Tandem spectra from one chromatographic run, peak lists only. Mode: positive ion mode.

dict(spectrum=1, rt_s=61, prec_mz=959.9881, peak_list={154.0786: 100, 179.0121: 96, 243.9633: 100, 871.5668: 89, 946.2064: 81, 958.0145: 87})

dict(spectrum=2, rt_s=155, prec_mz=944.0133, peak_list={238.0498: 94, 258.9227: 100, 372.9257: 86, 524.7914: 69, 611.1537: 82, 717.7124: 82, 767.6946: 92, 785.2115: 63, 803.8304: 73, 851.6578: 78, 900.4971: 82, 901.9728: 69})

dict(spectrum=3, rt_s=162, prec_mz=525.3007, peak_list={96.0494: 70, 161.9808: 70, 209.0072: 78, 213.9648: 78, 236.1344: 75, 335.0247: 92, 354.1069: 81, 359.0109: 78, 361.0841: 78, 363.1025: 83, 433.4925: 100, 448.0445: 70, 496.7104: 70, 497.9131: 69, 498.4951: 87, 498.9973: 81, 500.4876: 80, 523.1891: 77})

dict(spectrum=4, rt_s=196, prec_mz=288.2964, peak_list={44.9102: 62, 123.1159: 56, 125.8783: 57, 133.0673: 59, 146.1183: 100, 155.1349: 60, 174.0410: 61, 189.1307: 56, 211.0926: 57, 219.0895: 82, 230.0849: 60, 237.1049: 66, 238.0527: 57, 247.0844: 87, 247.1751: 68, 250.1312: 62, 273.1812: 76, 286.1064: 56})

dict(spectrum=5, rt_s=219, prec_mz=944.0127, peak_list={219.1073: 85, 326.1312: 69, 367.1947: 95, 369.1346: 69, 405.2137: 87, 425.0280: 87, 438.2085: 82, 450.0016: 93, 491.1512: 73, 500.0741: 73, 571.9666: 80, 582.2166: 71, 589.3259: 100, 665.9414: 76, 765.0832: 71, 792.0699: 71, 924.4650: 76, 936.6674: 71})

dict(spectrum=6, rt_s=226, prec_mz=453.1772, peak_list={105.0291: 71, 184.1298: 87, 217.1147: 84, 237.1144: 73, 271.1724: 74, 323.2161: 89, 332.1356: 74, 350.8152: 90, 362.1102: 79, 381.1880: 97, 389.2145: 74, 409.1736: 74, 413.2253: 81, 421.3367: 89, 449.0947: 73, 450.3186: 87, 450.6988: 94, 451.2551: 100})

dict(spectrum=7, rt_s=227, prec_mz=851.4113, peak_list={132.0844: 8, 164.9222: 9, 183.1226: 7, 274.1035: 7, 313.1664: 8, 316.1707: 8, 338.1323: 9, 338.9306: 9, 431.1098: 10, 437.1955: 100, 438.1986: 13, 439.2060: 12, 573.1241: 7, 650.2636: 8, 807.9951: 17, 832.7498: 7, 847.9534: 8, 848.5135: 10})

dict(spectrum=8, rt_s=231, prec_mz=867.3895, peak_list={148.1220: 6, 279.1146: 7, 355.2618: 7, 437.1925: 18, 438.1992: 6, 453.0001: 8, 453.1665: 100, 453.7925: 7, 454.1677: 55, 455.1679: 38, 515.1982: 7, 615.3383: 7, 619.4327: 6, 646.0533: 6, 729.0765: 7, 804.7284: 8, 851.3539: 6, 863.4541: 10})

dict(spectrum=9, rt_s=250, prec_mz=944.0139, peak_list={185.0991: 68, 237.1510: 62, 275.0827: 70, 293.0557: 67, 297.0965: 65, 419.2218: 77, 439.9558: 62, 496.8838: 78, 662.1054: 63, 696.6705: 63, 802.4260: 82, 813.1389: 68, 836.0489: 100, 848.9245: 83, 870.9373: 75, 912.2462: 88, 915.7479: 67, 939.4772: 63})

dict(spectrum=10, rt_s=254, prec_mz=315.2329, peak_list={149.0583: 29, 176.9702: 37, 179.0998: 33, 183.1387: 31, 195.1026: 34, 197.1539: 29, 209.1253: 32, 211.1100: 38, 225.0744: 30, 239.0826: 34, 274.9145: 43, 276.9442: 38, 279.2275: 32, 298.9208: 32, 313.2125: 100, 313.2754: 34})

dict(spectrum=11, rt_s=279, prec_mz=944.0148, peak_list={157.0297: 62, 158.9634: 61, 227.9589: 61, 249.0751: 62, 265.9510: 56, 268.1299: 58, 279.0548: 70, 324.9250: 79, 345.0176: 56, 368.2062: 77, 387.1795: 63, 417.0816: 100, 454.9209: 58, 510.8708: 63, 517.0972: 56, 639.3682: 58, 869.2239: 62, 885.7776: 63})

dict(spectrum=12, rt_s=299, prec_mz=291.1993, peak_list={140.1062: 35, 144.0993: 22, 160.1315: 100, 162.9805: 21, 184.1177: 22, 188.9175: 21, 205.1215: 28, 211.0668: 22, 251.1051: 19, 253.1876: 20, 257.1933: 43, 273.0337: 19, 273.2210: 18, 275.2216: 20, 275.9815: 22, 276.2030: 18, 289.1656: 21, 289.2155: 19})

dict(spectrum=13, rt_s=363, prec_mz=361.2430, peak_list={158.9627: 66, 203.1082: 45, 219.1087: 32, 226.9510: 84, 237.1600: 31, 238.1142: 29, 253.1700: 29, 281.1908: 46, 299.0914: 30, 300.2088: 27, 315.1977: 28, 320.8942: 32, 327.2317: 29, 341.2042: 29, 343.2209: 28, 359.1294: 30, 359.1761: 33, 359.2178: 100})

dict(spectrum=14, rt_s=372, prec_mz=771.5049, peak_list={173.0945: 33, 243.1181: 33, 296.1263: 37, 316.2340: 39, 336.2061: 33, 341.2239: 36, 380.2284: 33, 406.1947: 33, 502.2122: 38, 506.1938: 33, 506.2438: 33, 613.7390: 37, 698.3469: 36, 722.2188: 45, 740.0193: 40, 768.3664: 68, 768.5529: 34, 769.3655: 100})

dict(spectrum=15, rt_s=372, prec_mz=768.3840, peak_list={163.1201: 27, 175.9602: 32, 177.1157: 29, 247.2078: 30, 255.1767: 33, 288.9241: 31, 302.1014: 31, 319.1462: 31, 335.1533: 27, 337.2346: 26, 358.2233: 25, 373.2369: 35, 406.1835: 32, 523.7612: 31, 556.2769: 25, 697.3217: 41, 751.4101: 29, 766.5312: 100})

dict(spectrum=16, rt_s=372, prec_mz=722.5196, peak_list={133.0811: 76, 147.1135: 63, 165.0243: 74, 166.0972: 59, 170.1017: 66, 247.2070: 85, 248.2056: 65, 266.9251: 63, 289.2117: 66, 358.2384: 100, 387.2472: 76, 392.1367: 72, 401.2252: 60, 454.2923: 75, 560.0869: 60, 631.3412: 69, 641.3445: 84, 681.7957: 62})

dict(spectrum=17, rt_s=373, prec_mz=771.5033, peak_list={158.9631: 33, 195.1163: 25, 249.2349: 32, 404.2043: 28, 421.1632: 28, 432.2212: 27, 506.2378: 23, 510.1369: 33, 557.2694: 32, 574.3052: 24, 673.1190: 27, 689.4554: 32, 697.3318: 28, 750.4989: 26, 767.5118: 34, 767.5587: 30, 768.3669: 100, 769.3744: 77})

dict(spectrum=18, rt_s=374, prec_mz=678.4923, peak_list={165.0932: 75, 235.1659: 72, 239.1377: 62, 243.1180: 69, 247.2018: 64, 273.2602: 87, 287.1473: 70, 309.1832: 67, 311.0598: 69, 354.2229: 100, 394.9434: 74, 484.2024: 69, 518.8218: 67, 562.3354: 67, 597.3237: 70, 663.4880: 74, 671.1017: 85, 674.3794: 64})

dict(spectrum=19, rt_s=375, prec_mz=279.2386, peak_list={97.0976: 10, 99.0805: 13, 117.0858: 10, 149.0223: 100, 150.0233: 11, 151.0283: 10, 160.1068: 11, 163.1504: 10, 165.1264: 11, 185.1585: 10, 187.1461: 10, 189.1634: 16, 205.0828: 14, 219.2069: 10, 245.2265: 13, 263.2338: 23, 264.2493: 9, 277.1792: 11})

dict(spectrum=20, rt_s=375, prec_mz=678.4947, peak_list={163.1098: 58, 207.1382: 60, 239.1469: 53, 247.2041: 100, 259.1177: 60, 261.2235: 62, 266.0997: 66, 273.2042: 59, 338.2707: 55, 359.2219: 53, 362.3291: 60, 383.2532: 60, 401.2847: 53, 440.1932: 60, 581.3565: 70, 661.4537: 96, 662.4360: 56, 676.3757: 62})

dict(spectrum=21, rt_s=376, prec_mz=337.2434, peak_list={86.8839: 2, 149.0932: 24, 150.0972: 4, 167.1031: 5, 179.1035: 3, 194.1295: 7, 195.1402: 3, 209.1126: 3, 223.1359: 4, 235.1297: 100, 236.1329: 9, 249.1423: 5, 279.2329: 4, 291.1937: 3, 296.2595: 4, 319.2238: 8, 320.2272: 4, 335.2202: 2})

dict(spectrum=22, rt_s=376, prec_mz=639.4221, peak_list={117.0686: 83, 184.1012: 60, 199.0893: 61, 201.0711: 74, 204.0650: 71, 287.1440: 89, 320.2206: 61, 335.1776: 67, 335.2177: 61, 359.2099: 67, 360.2524: 73, 361.2342: 84, 377.2227: 64, 501.0485: 69, 554.3062: 100, 619.4710: 69, 635.4429: 99, 636.4352: 61})

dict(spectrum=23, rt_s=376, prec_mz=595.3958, peak_list={155.0679: 68, 161.0979: 63, 185.0773: 56, 214.1218: 65, 232.0996: 59, 237.0403: 66, 262.0991: 63, 271.1489: 72, 287.1372: 59, 303.1432: 61, 322.1644: 61, 331.1675: 91, 332.1821: 55, 445.2936: 56, 509.2699: 76, 510.2578: 100, 556.2874: 59, 587.8911: 60})

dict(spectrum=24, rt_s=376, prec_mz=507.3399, peak_list={111.0436: 75, 141.0485: 75, 142.0596: 77, 147.0772: 82, 227.1119: 75, 253.1839: 75, 278.1374: 79, 288.9239: 72, 301.1404: 70, 319.2349: 77, 341.0582: 81, 360.2146: 82, 365.1188: 82, 382.2059: 77, 403.2366: 91, 414.9578: 81, 435.2320: 100, 467.1666: 82})

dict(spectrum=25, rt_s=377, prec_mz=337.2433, peak_list={141.1478: 2, 149.0926: 5, 157.0743: 2, 165.0888: 3, 194.1236: 3, 209.1193: 2, 211.1445: 3, 212.1781: 2, 225.1070: 2, 229.1198: 3, 234.1207: 4, 235.1311: 100, 236.1339: 21, 237.1423: 3, 253.1460: 2, 261.2169: 3, 262.1539: 2, 319.2250: 5})

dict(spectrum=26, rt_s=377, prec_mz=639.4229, peak_list={127.0372: 69, 133.0879: 84, 219.1247: 60, 243.1211: 65, 267.1819: 69, 287.1440: 65, 331.1601: 65, 371.0062: 75, 404.1985: 96, 410.1638: 69, 465.1515: 90, 514.2852: 63, 553.2955: 90, 554.2289: 63, 636.4507: 100, 637.2775: 68, 637.3695: 66, 637.8784: 69})

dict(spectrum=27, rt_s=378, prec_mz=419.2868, peak_list={95.0534: 56, 121.0730: 66, 228.0517: 73, 234.0837: 62, 236.1313: 100, 256.1311: 70, 293.1318: 73, 319.1496: 60, 325.0967: 56, 326.6845: 63, 334.0055: 67, 340.8966: 59, 341.2076: 64, 358.1779: 63, 359.2333: 74, 380.1855: 58, 382.8287: 64, 395.1412: 75})

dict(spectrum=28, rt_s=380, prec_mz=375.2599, peak_list={151.9659: 53, 162.1124: 71, 195.0301: 56, 219.0746: 68, 223.1554: 80, 241.0588: 53, 248.9270: 69, 259.1978: 56, 265.9374: 52, 277.1459: 61, 279.2404: 72, 294.1124: 79, 300.8986: 53, 313.2045: 53, 335.1848: 56, 353.1989: 100, 354.2007: 56, 360.2750: 63})

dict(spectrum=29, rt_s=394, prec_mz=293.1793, peak_list={114.1288: 29, 134.9449: 27, 140.1065: 64, 140.9163: 29, 142.1255: 56, 149.0224: 70, 158.9643: 32, 160.1323: 100, 181.0522: 31, 187.0672: 39, 212.9471: 34, 226.9466: 26, 232.9251: 28, 239.0886: 31, 251.9759: 27, 277.1759: 29, 291.1001: 27, 291.2018: 31})

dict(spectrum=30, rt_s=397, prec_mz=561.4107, peak_list={173.0813: 8, 188.1002: 11, 220.9358: 8, 224.9040: 9, 289.2049: 8, 292.8784: 7, 293.0998: 10, 293.1711: 100, 294.1747: 18, 295.1804: 9, 329.2796: 10, 332.2294: 8, 349.1920: 8, 357.9182: 7, 431.9401: 8, 498.4906: 8, 506.3235: 8, 523.9341: 8})

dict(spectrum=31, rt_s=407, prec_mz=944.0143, peak_list={244.9588: 91, 247.2190: 78, 253.0703: 83, 277.2258: 70, 288.9175: 100, 467.1414: 74, 469.0617: 100, 524.3310: 72, 591.3035: 67, 593.0518: 81, 648.2449: 67, 664.7094: 94, 792.3555: 78, 804.9366: 76, 843.2457: 69, 856.5667: 83, 869.3053: 93, 941.5280: 74})

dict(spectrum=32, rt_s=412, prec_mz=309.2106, peak_list={125.1002: 100, 143.0339: 51, 149.0266: 78, 180.8967: 50, 181.0894: 51, 193.1947: 56, 219.0924: 49, 237.0957: 50, 242.8793: 69, 252.1149: 51, 272.8788: 51, 283.9192: 63, 292.9364: 58, 307.1309: 79, 307.1617: 42})

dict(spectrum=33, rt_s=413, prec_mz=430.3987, peak_list={158.9607: 24, 171.0634: 25, 202.0120: 31, 226.9462: 45, 231.1851: 38, 271.1575: 41, 272.1692: 26, 311.2913: 100, 312.2956: 23, 313.3140: 23, 360.2263: 24, 365.2027: 26, 369.1076: 27, 371.1866: 31, 384.3022: 24, 385.3094: 24, 413.3138: 25, 428.2232: 30})

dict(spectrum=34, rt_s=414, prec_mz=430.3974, peak_list={135.1137: 49, 145.0999: 39, 155.9938: 51, 187.1462: 50, 215.0900: 39, 220.9285: 39, 226.9510: 72, 260.9504: 39, 277.2555: 46, 293.1510: 39, 309.2096: 37, 311.2914: 71, 312.2985: 100, 318.8796: 55, 333.1697: 52, 411.3337: 40, 413.3422: 44, 427.3367: 41})

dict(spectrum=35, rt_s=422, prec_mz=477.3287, peak_list={161.1410: 62, 171.0608: 79, 235.1324: 59, 277.1494: 67, 281.0927: 62, 302.0944: 67, 311.2531: 62, 318.1905: 76, 345.1058: 71, 351.2404: 64, 382.3112: 64, 397.3003: 62, 417.2761: 64, 454.8820: 70, 474.7941: 78, 475.2883: 75, 475.3200: 100, 475.8046: 73})

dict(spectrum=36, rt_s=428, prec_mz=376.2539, peak_list={143.0862: 98, 158.9581: 84, 161.0197: 86, 223.1299: 78, 232.9281: 100, 286.9283: 90, 294.9391: 72, 308.8980: 80, 313.2011: 74, 315.1519: 74, 316.2197: 76, 320.8691: 76, 331.1855: 86, 335.1340: 78, 348.9837: 76, 374.1370: 88, 374.1754: 98, 374.3482: 74})

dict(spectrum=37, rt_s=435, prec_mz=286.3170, peak_list={103.0760: 59, 113.0914: 56, 160.0212: 47, 185.1152: 46, 199.1118: 56, 205.1097: 43, 232.2058: 59, 233.1529: 49, 233.1894: 62, 247.8920: 56, 249.2663: 56, 266.1550: 62, 284.1639: 61, 284.2905: 67, 284.3320: 100})

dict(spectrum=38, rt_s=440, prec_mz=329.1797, peak_list={119.0821: 54, 123.0409: 69, 135.0051: 74, 159.1088: 53, 171.0010: 54, 208.2283: 78, 217.0473: 100, 217.1937: 64, 260.9408: 47, 282.8640: 66, 285.2791: 73, 290.1637: 51, 327.1382: 47, 327.2205: 35, 327.3759: 50})

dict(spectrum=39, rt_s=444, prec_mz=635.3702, peak_list={111.0395: 6, 158.9657: 7, 217.0488: 7, 217.0822: 6, 267.1951: 5, 309.2306: 6, 329.1712: 100, 330.1758: 29, 331.1795: 9, 331.2276: 6, 362.9229: 7, 384.2203: 6, 430.9151: 6, 457.7560: 5, 506.7896: 6, 563.3037: 5, 585.7270: 6, 632.4169: 6})

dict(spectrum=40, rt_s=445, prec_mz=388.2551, peak_list={146.0966: 38, 149.0203: 100, 157.0869: 59, 167.0527: 42, 186.0615: 61, 195.1275: 36, 206.9265: 36, 217.0705: 58, 277.1296: 40, 302.0461: 36, 329.1801: 54, 330.1718: 46, 343.3299: 37, 369.2605: 57, 369.3561: 53, 378.8094: 36, 386.1498: 40, 386.2515: 45})

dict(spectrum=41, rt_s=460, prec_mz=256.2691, peak_list={121.0993: 100, 165.8998: 94, 182.1327: 96, 210.9216: 71, 213.1592: 75, 217.0792: 90, 219.2044: 73, 245.8721: 90, 251.1079: 81})

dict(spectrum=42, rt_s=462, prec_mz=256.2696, peak_list={103.0902: 88, 126.1061: 72, 129.9907: 92, 167.1428: 82, 195.9095: 76, 197.1175: 84, 215.0345: 100, 219.0777: 90, 221.1534: 74, 233.0954: 78, 239.1348: 92})

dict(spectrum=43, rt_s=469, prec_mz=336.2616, peak_list={94.0838: 10, 109.0977: 11, 145.0473: 12, 152.1083: 8, 154.0881: 11, 195.0848: 15, 196.0905: 10, 198.9559: 10, 217.1554: 11, 223.0634: 12, 224.1261: 100, 225.0997: 14, 225.1230: 18, 228.0878: 9, 235.1293: 11, 311.1934: 8, 334.1511: 9, 334.2119: 9})

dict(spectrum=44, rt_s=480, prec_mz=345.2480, peak_list={160.1371: 31, 172.9007: 23, 241.2289: 23, 260.0285: 34, 307.8672: 23, 316.8890: 27, 317.1973: 23, 343.1894: 100, 343.2524: 31})

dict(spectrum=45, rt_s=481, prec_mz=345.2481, peak_list={111.0144: 28, 153.0893: 24, 163.0896: 24, 231.1064: 26, 233.1652: 32, 263.9390: 27, 273.0103: 24, 274.9176: 24, 286.3051: 25, 302.1498: 33, 303.2266: 40, 307.2494: 27, 327.1914: 30, 333.2023: 25, 341.2588: 25, 342.2739: 53, 343.1840: 100, 343.2116: 27})

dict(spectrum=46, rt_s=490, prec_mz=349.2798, peak_list={157.8084: 67, 160.1354: 100, 178.9957: 54, 182.9122: 51, 207.0237: 54, 207.0981: 62, 218.1712: 52, 235.8988: 58, 241.0155: 71, 263.2667: 75, 270.9719: 58, 347.1086: 54, 347.1716: 65, 347.2235: 74})

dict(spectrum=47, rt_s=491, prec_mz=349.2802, peak_list={78.9346: 79, 112.0862: 61, 120.0023: 74, 129.0506: 100, 133.1108: 68, 194.8717: 58, 203.1136: 61, 208.0988: 60, 220.9371: 71, 223.1316: 73, 267.1558: 81, 280.8956: 66, 281.1158: 74, 299.9672: 71, 329.1494: 66, 347.1716: 56, 347.2363: 82})

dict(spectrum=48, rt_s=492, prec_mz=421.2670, peak_list={121.1013: 55, 149.0232: 58, 154.8869: 53, 157.1016: 58, 220.9371: 59, 285.9276: 55, 291.1878: 62, 331.2032: 58, 341.2749: 67, 361.1971: 49, 377.1799: 55, 388.1110: 49, 401.3722: 59, 401.8707: 51, 419.2430: 100, 419.2853: 66, 419.6693: 55, 419.7427: 97})

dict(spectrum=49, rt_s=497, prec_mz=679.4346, peak_list={237.0737: 47, 247.2028: 51, 289.0927: 61, 300.9604: 46, 316.8494: 45, 323.1900: 45, 324.1889: 46, 349.2707: 100, 350.2749: 78, 360.8881: 65, 379.2426: 49, 403.1242: 48, 422.1842: 56, 514.5237: 56, 546.3152: 46, 676.4697: 51, 677.4363: 79, 677.8973: 52})

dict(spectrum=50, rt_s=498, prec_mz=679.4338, peak_list={158.9578: 62, 223.0867: 79, 286.0923: 62, 291.1977: 59, 305.1558: 56, 336.9232: 55, 349.2717: 88, 350.3152: 69, 353.2117: 58, 404.9095: 63, 406.9727: 71, 418.8662: 69, 430.9058: 64, 474.9330: 55, 495.2733: 58, 607.8797: 64, 677.3894: 59, 677.4920: 100})

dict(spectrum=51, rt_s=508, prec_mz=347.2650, peak_list={127.0393: 60, 217.1108: 60, 222.1600: 63, 296.0467: 58, 301.8929: 100, 313.1721: 58, 345.1521: 95, 345.2410: 76, 345.3119: 60})

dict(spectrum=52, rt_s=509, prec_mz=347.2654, peak_list={150.0141: 67, 233.9552: 65, 235.1347: 92, 248.9986: 87, 281.0117: 70, 282.9131: 63, 289.1396: 65, 307.2624: 100, 315.1367: 70, 327.2882: 65, 345.1047: 72, 345.1464: 88, 345.2039: 68, 345.2120: 57, 345.2270: 70})

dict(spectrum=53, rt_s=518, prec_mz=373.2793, peak_list={136.1746: 70, 176.0650: 80, 177.0566: 71, 199.1474: 66, 231.0357: 70, 238.9183: 80, 240.0023: 66, 265.2164: 68, 268.2631: 100, 287.8615: 73, 313.1364: 95, 325.3249: 79, 326.3331: 66, 353.0949: 70, 370.3862: 70, 371.1638: 54, 371.1984: 63, 371.3387: 59})

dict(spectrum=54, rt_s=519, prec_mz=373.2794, peak_list={190.9019: 37, 249.1427: 35, 268.2618: 36, 269.2700: 52, 283.2575: 38, 288.7231: 40, 309.0155: 38, 311.2691: 38, 325.3205: 41, 354.0153: 35, 370.3810: 100, 371.1499: 27, 371.3304: 47})

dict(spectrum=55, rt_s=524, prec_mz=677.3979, peak_list={124.9970: 56, 147.0812: 56, 243.1384: 59, 281.0843: 75, 288.1550: 56, 313.2205: 68, 314.0875: 63, 355.1879: 56, 399.2957: 64, 413.3396: 71, 424.1680: 63, 463.3054: 97, 496.3527: 64, 519.3222: 77, 531.3320: 57, 532.9847: 87, 565.2361: 59, 591.4244: 100})

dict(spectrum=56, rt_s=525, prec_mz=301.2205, peak_list={95.0839: 19, 99.9853: 28, 119.0878: 19, 126.1321: 19, 140.0452: 36, 166.9025: 21, 169.2012: 20, 191.1355: 24, 201.0361: 25, 211.0594: 23, 239.2332: 42, 240.2428: 21, 257.2494: 63, 258.2487: 100, 261.1513: 22, 277.2802: 23, 299.1144: 28, 299.1871: 21})

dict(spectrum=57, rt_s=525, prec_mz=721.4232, peak_list={122.1037: 59, 140.9745: 67, 169.0304: 68, 272.1774: 59, 279.1657: 65, 299.2319: 63, 359.2162: 76, 448.3073: 63, 463.1123: 63, 485.8564: 61, 490.3234: 69, 507.3253: 100, 508.3354: 72, 609.2666: 65, 639.4490: 61, 690.4100: 67, 713.2413: 92, 718.8091: 97})

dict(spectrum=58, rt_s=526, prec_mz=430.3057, peak_list={155.0967: 64, 168.1337: 60, 191.0776: 56, 224.1154: 63, 226.9467: 54, 226.9676: 100, 283.2672: 50, 295.2244: 50, 311.2986: 80, 312.3053: 50, 313.2098: 54, 355.6868: 59, 359.2274: 55, 380.7111: 62, 382.1725: 58, 415.2423: 54, 427.3380: 58, 428.2089: 54})

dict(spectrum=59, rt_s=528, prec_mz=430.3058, peak_list={106.0546: 66, 136.9208: 63, 158.9646: 62, 226.9533: 62, 229.0461: 75, 233.1636: 74, 243.2406: 62, 312.3016: 77, 318.1544: 59, 359.1216: 58, 385.2325: 60, 390.2878: 73, 414.3473: 63, 415.2569: 64, 427.2252: 73, 427.3383: 84, 427.7163: 100, 428.3669: 59})

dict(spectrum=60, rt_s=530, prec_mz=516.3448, peak_list={108.9495: 38, 122.0596: 37, 128.9549: 35, 158.9646: 32, 175.1155: 35, 202.1221: 68, 203.1269: 37, 220.1326: 100, 230.0712: 36, 248.1246: 78, 254.1523: 37, 266.1413: 57, 345.2440: 32, 382.9626: 34, 404.2041: 74, 437.2726: 32, 485.7990: 34, 514.3541: 35})

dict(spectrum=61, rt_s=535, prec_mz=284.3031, peak_list={97.0971: 84, 102.0917: 96, 149.1301: 82, 158.1502: 76, 173.1588: 94, 174.9863: 98, 178.1676: 90, 205.1655: 75, 206.9566: 76, 218.9408: 94, 224.1482: 76, 229.0552: 78, 249.1391: 100, 260.0782: 69, 280.0608: 82})

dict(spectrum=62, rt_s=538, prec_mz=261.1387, peak_list={145.1015: 48, 187.0579: 46, 258.8472: 47, 259.0746: 100})

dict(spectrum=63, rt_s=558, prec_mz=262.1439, peak_list={131.0015: 100, 132.1017: 98, 153.0021: 96, 185.1492: 100, 198.9140: 96, 219.0968: 87, 219.1351: 93})

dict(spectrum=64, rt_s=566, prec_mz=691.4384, peak_list={108.0561: 79, 115.1189: 81, 209.0405: 60, 217.2040: 59, 226.9487: 84, 262.9296: 63, 265.9588: 68, 309.2748: 62, 341.2071: 79, 343.9698: 65, 362.9279: 78, 485.2162: 71, 488.9408: 59, 503.2355: 65, 558.3564: 71, 581.4542: 62, 687.9614: 100, 689.4203: 63})

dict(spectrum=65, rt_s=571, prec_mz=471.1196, peak_list={116.0517: 100, 128.1436: 15, 172.1161: 92, 173.1168: 12, 205.9672: 16, 208.0804: 12, 235.1247: 15, 268.0202: 14, 270.9778: 12, 286.0351: 23, 336.9193: 12, 337.8405: 15, 357.3212: 15, 407.1840: 28, 415.1823: 17, 417.3505: 14, 468.3609: 12, 469.2884: 39})

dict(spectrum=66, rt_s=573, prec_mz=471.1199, peak_list={97.0656: 15, 116.0527: 71, 172.1143: 100, 174.1210: 16, 182.8948: 12, 204.0891: 12, 221.9366: 14, 265.9631: 13, 268.0212: 26, 270.0110: 23, 276.1509: 13, 284.1752: 12, 286.0389: 20, 286.0772: 13, 325.2162: 13, 468.5192: 12, 469.2487: 22, 469.2874: 49})

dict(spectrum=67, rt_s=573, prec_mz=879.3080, peak_list={116.0528: 5, 128.1403: 4, 172.1150: 17, 226.9510: 7, 227.9628: 3, 268.0241: 7, 286.0326: 7, 288.0342: 8, 301.9641: 4, 334.9858: 3, 362.9291: 3, 432.7975: 3, 471.1040: 100, 472.0555: 4, 472.1096: 21, 473.1029: 62, 474.1032: 10, 475.0980: 5})

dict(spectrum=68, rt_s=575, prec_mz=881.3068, peak_list={116.0546: 12, 128.1437: 8, 172.1152: 15, 226.9528: 29, 268.0233: 8, 288.0308: 13, 365.2647: 9, 437.1808: 9, 471.1049: 100, 472.1087: 34, 473.1017: 62, 474.1051: 16, 474.9555: 8, 475.1033: 19, 606.2814: 8, 612.9361: 9, 702.8719: 8, 878.5788: 8})

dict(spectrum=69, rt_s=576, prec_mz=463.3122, peak_list={134.0921: 66, 137.0001: 72, 183.0082: 77, 207.0970: 56, 230.1288: 73, 244.0484: 61, 273.9532: 62, 276.0191: 56, 314.9275: 55, 369.1779: 59, 393.1985: 56, 417.3711: 66, 419.2312: 59, 423.3176: 55, 428.2271: 75, 461.2613: 70, 461.3196: 77, 461.3617: 100})

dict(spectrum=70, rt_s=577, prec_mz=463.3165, peak_list={129.9808: 77, 189.0118: 86, 193.2460: 58, 200.9486: 90, 215.0885: 56, 225.0489: 58, 226.9547: 92, 263.1974: 63, 265.9749: 73, 266.1599: 71, 295.1218: 68, 352.1824: 84, 393.2125: 58, 419.2596: 64, 428.2353: 100, 435.2110: 97, 452.3021: 74, 457.5571: 63})

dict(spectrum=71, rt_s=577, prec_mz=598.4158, peak_list={140.9600: 23, 158.9636: 26, 216.9049: 25, 255.0192: 23, 260.1712: 23, 287.9083: 31, 294.9407: 26, 358.2775: 31, 362.9372: 23, 363.9236: 28, 421.9002: 27, 457.8466: 26, 463.3081: 44, 529.8145: 26, 530.4102: 26, 595.3816: 100, 595.9253: 34, 596.3853: 78})

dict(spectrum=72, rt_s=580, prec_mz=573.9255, peak_list={166.0936: 75, 184.8921: 69, 187.0551: 85, 188.1045: 77, 217.1071: 62, 223.0590: 66, 227.0476: 70, 261.1383: 64, 326.1935: 70, 329.1692: 67, 345.1701: 66, 439.2642: 70, 486.2203: 66, 507.3195: 77, 508.8042: 100, 515.3568: 67, 543.3861: 69, 570.3311: 70})

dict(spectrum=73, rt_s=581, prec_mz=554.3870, peak_list={123.9623: 40, 133.0825: 35, 186.0847: 32, 218.9261: 35, 236.9226: 31, 276.1546: 32, 280.8988: 36, 331.1509: 32, 420.8871: 51, 490.9757: 30, 527.3804: 38, 543.3782: 59, 544.8857: 32, 551.3521: 97, 551.6337: 68, 552.3597: 100, 552.5730: 30, 552.6187: 30})

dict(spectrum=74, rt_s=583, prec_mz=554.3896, peak_list={117.9633: 36, 145.0776: 39, 163.1393: 39, 178.9361: 36, 213.0794: 35, 217.1482: 46, 232.1256: 37, 298.1691: 34, 341.3026: 34, 342.1966: 37, 383.2315: 40, 402.3077: 39, 543.3583: 38, 543.8880: 75, 544.8763: 38, 551.3562: 69, 551.8272: 34, 552.3595: 100})

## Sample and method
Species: Cyanobacteria
Mass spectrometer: maXis
Preparation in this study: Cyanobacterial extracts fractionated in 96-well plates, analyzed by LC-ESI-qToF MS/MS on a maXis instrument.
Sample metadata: method: LC-ESI-qToF MS/MS, maXis
Title: Cyanobacteria
